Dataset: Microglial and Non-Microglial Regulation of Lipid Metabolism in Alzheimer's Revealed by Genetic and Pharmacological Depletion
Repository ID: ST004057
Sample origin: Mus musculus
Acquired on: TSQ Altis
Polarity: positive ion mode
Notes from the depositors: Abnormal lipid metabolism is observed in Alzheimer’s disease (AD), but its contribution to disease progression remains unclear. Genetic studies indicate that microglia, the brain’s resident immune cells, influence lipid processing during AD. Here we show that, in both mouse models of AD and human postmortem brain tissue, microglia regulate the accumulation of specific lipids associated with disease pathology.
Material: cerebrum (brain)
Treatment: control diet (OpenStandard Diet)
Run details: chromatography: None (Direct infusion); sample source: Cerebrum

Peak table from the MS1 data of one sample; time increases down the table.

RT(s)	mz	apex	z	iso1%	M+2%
69	953.7	2.7e5	-	-	-
69	978.6	2.7e5	-	-	-
69	935.2	2.5e5	-	-	-
69	885.2	2.5e5	-	-	-
69	992.7	2.5e5	-	-	-
69	703.2	2.5e5	-	-	-
69	983.9	2.3e5	-	-	-
69	997.6	2.2e5	-	-	-
69	948.1	2.2e5	-	-	-
69	607.1	1.4e5	-	-	-
70	712.7	3.6e5	-	-	-
70	902.3	2.7e5	-	-	-
70	914.2	2.7e5	-	-	-
70	924.5	2.6e5	-	-	-
70	890.3	2.4e5	-	-	-
70	963.5	2.2e5	-	-	-
70	860.0	2.1e5	-	-	-
70	978.1	2.1e5	-	-	-
70	665.4	1.6e5	-	-	-
71	852.6	6.7e5	-	-	-
71	721.2	3.2e5	-	-	-
71	717.9	2.7e5	-	-	-
71	720.1	2.7e5	-	-	-
71	920.6	2.6e5	-	-	-
71	618.3	2.4e5	-	-	-
71	941.1	2.1e5	-	-	-
71	609.4	1.8e5	-	-	-
71	667.8	1.7e5	-	-	-
71	620.5	1.5e5	-	-	-
71	629.9	1.4e5	-	-	-
71	825.7	4.3e5	-	-	-
71	893.6	3.2e5	-	-	-
71	688.7	3.2e5	-	-	-
71	880.5	3.2e5	-	-	-
71	942.7	2.7e5	-	-	-
71	945.5	2.6e5	-	-	-
71	979.8	2.3e5	-	-	-
71	883.2	2.3e5	-	-	-
71	983.2	2.2e5	-	-	-
71	976.2	2.1e5	-	-	-
71	959.1	2.1e5	-	-	-
71	610.5	1.3e5	-	-	-
72	934.4	2.6e5	-	-	-
72	652.5	2.6e5	-	-	-
72	660.4	2.0e5	-	-	-
72	657.9	1.8e5	-	-	-
73	905.7	3.4e5	-	-	-
73	946.8	2.8e5	-	-	-
73	932.5	2.7e5	-	-	-
73	925.6	2.7e5	-	-	-
73	963.0	2.6e5	-	-	-
73	995.8	2.5e5	-	-	-
73	991.0	2.5e5	-	-	-
73	923.7	2.1e5	-	-	-
73	642.3	2.0e5	-	-	-
73	604.0	1.9e5	-	-	-
73	604.8	1.7e5	-	-	-
73	613.0	1.4e5	-	-	-
74	749.3	1.1e6	-	-	-
74	885.6	2.9e5	-	-	-
74	938.7	2.7e5	-	-	-
74	941.6	2.6e5	-	-	-
74	986.3	2.5e5	-	-	-
74	940.3	2.5e5	-	-	-
74	988.4	2.4e5	-	-	-
74	851.3	2.4e5	-	-	-
75	864.3	5.6e5	-	-	-
75	826.6	4.3e5	-	-	-
75	968.7	3.5e5	-	-	-
75	687.3	3.5e5	-	-	-
75	716.1	2.7e5	-	-	-
75	678.4	2.1e5	-	-	-
75	605.8	1.5e5	-	-	-
75	665.8	1.4e5	-	-	-
75	872.6	3.6e5	-	-	-
75	871.6	3.6e5	-	-	-
75	977.2	2.7e5	-	-	-
75	957.1	2.4e5	-	-	-
75	684.9	1.5e5	-	-	-
76	751.4	5.8e5	-	-	-
76	883.6	3.1e5	-	-	-
76	891.2	2.7e5	-	-	-
76	639.4	2.0e5	-	-	-
77	916.0	2.9e5	-	-	-
77	902.0	2.6e5	-	-	-
77	960.1	2.3e5	-	-	-
77	923.4	1.5e5	-	-	-
78	730.2	5.8e5	-	-	-
78	888.7	3.0e5	-	-	-
78	881.8	2.9e5	-	-	-
78	930.6	2.8e5	-	-	-
78	979.5	2.7e5	-	-	-
78	949.0	2.7e5	-	-	-
78	982.3	2.6e5	-	-	-
78	999.4	2.4e5	-	-	-
78	933.1	2.4e5	-	-	-
78	630.0	1.7e5	-	-	-
79	693.5	9.2e5	-	-	-
79	823.3	4.6e5	-	-	-
79	712.0	4.2e5	-	-	-
79	669.4	3.9e5	-	-	-
79	946.2	2.8e5	-	-	-
79	875.7	2.6e5	-	-	-
79	922.7	2.4e5	-	-	-
79	942.4	2.3e5	-	-	-
79	686.6	1.9e5	-	-	-
79	643.4	1.9e5	-	-	-
79	601.6	5.1e5	1	53	-
79	867.7	3.2e5	1	82	-
79	955.4	2.8e5	-	-	-
79	621.0	2.7e5	-	-	-
79	892.0	2.5e5	-	-	-
80	900.6	3.8e5	-	-	-
80	897.3	3.7e5	-	-	-
80	880.7	3.2e5	-	-	-
80	876.3	2.9e5	1	71	-
80	875.0	2.9e5	-	-	-
80	687.2	2.8e5	-	-	-
80	915.5	2.4e5	-	-	-
80	861.0	2.4e5	-	-	-
80	917.4	2.3e5	-	-	-
80	923.7	2.3e5	-	-	-
80	659.2	2.0e5	-	-	-
80	948.4	1.9e5	-	-	-
80	642.8	1.7e5	-	-	-
80	644.4	1.4e5	-	-	-
81	690.9	4.0e5	1	71	-
81	889.7	2.8e5	-	-	-
81	958.4	2.7e5	1	75	-
81	944.1	2.5e5	-	-	-
81	877.9	2.5e5	-	-	-
81	967.4	2.4e5	-	-	-
81	936.4	2.3e5	-	-	-
81	932.1	2.2e5	-	-	-
81	655.6	2.2e5	-	-	-
81	953.0	2.1e5	-	-	-
81	927.3	2.0e5	-	-	-
81	672.2	2.0e5	-	-	-
81	661.5	1.9e5	-	-	-
81	615.8	1.8e5	-	-	-
81	664.9	1.5e5	-	-	-
82	824.5	5.9e5	-	-	-
82	717.6	4.3e5	-	-	-
82	853.6	4.1e5	-	-	-
82	866.7	3.2e5	-	-	-
82	687.6	3.2e5	-	-	-
82	873.7	2.9e5	-	-	-
82	965.9	2.6e5	-	-	-
82	652.5	2.6e5	-	-	-
82	911.0	2.5e5	-	-	-
82	984.2	2.3e5	-	-	-
82	883.3	2.2e5	-	-	-
82	635.6	1.8e5	-	-	-
82	611.5	1.6e5	-	-	-
82	634.6	1.6e5	-	-	-
83	772.6	9.6e5	-	-	-
83	886.4	3.0e5	1	82	-
83	728.8	3.0e5	-	-	-
83	907.6	2.7e5	-	-	-
83	993.7	2.2e5	-	-	-
83	668.5	2.2e5	-	-	-
83	974.7	2.0e5	-	-	-
83	625.5	1.7e5	-	-	-
83	907.0	1.6e5	-	-	-
83	650.1	1.6e5	-	-	-
83	851.6	3.6e5	-	-	-
83	829.3	3.3e5	-	-	-
83	937.7	3.1e5	-	-	-
83	911.9	3.0e5	-	-	-
83	927.7	3.0e5	-	-	-
83	621.4	3.0e5	-	-	-
83	989.5	2.8e5	-	-	-
83	950.7	2.6e5	-	-	-
83	998.8	2.6e5	-	-	-
83	967.9	2.4e5	-	-	-
83	929.9	2.3e5	-	-	-
83	994.1	2.0e5	-	-	-
83	891.6	2.0e5	-	-	-
83	643.9	1.8e5	-	-	-
83	628.7	1.4e5	-	-	-
84	874.3	3.1e5	-	-	-
84	926.1	2.6e5	-	-	-
84	919.4	2.4e5	-	-	-
84	963.7	2.3e5	-	-	-
84	667.1	2.3e5	-	-	-
84	958.1	2.0e5	-	-	-
84	612.5	2.0e5	-	-	-
84	942.0	1.8e5	-	-	-
84	638.7	1.6e5	-	-	-
84	664.4	1.5e5	-	-	-
84	620.0	1.5e5	-	-	-
84	610.8	1.5e5	-	-	-
84	638.1	1.3e5	-	-	-
85	746.3	9.6e5	-	-	-
85	751.7	6.7e5	-	-	-
85	920.9	3.4e5	-	-	-
85	715.6	2.8e5	-	-	-
85	902.7	2.7e5	-	-	-
85	947.7	2.7e5	-	-	-
85	969.8	2.7e5	-	-	-
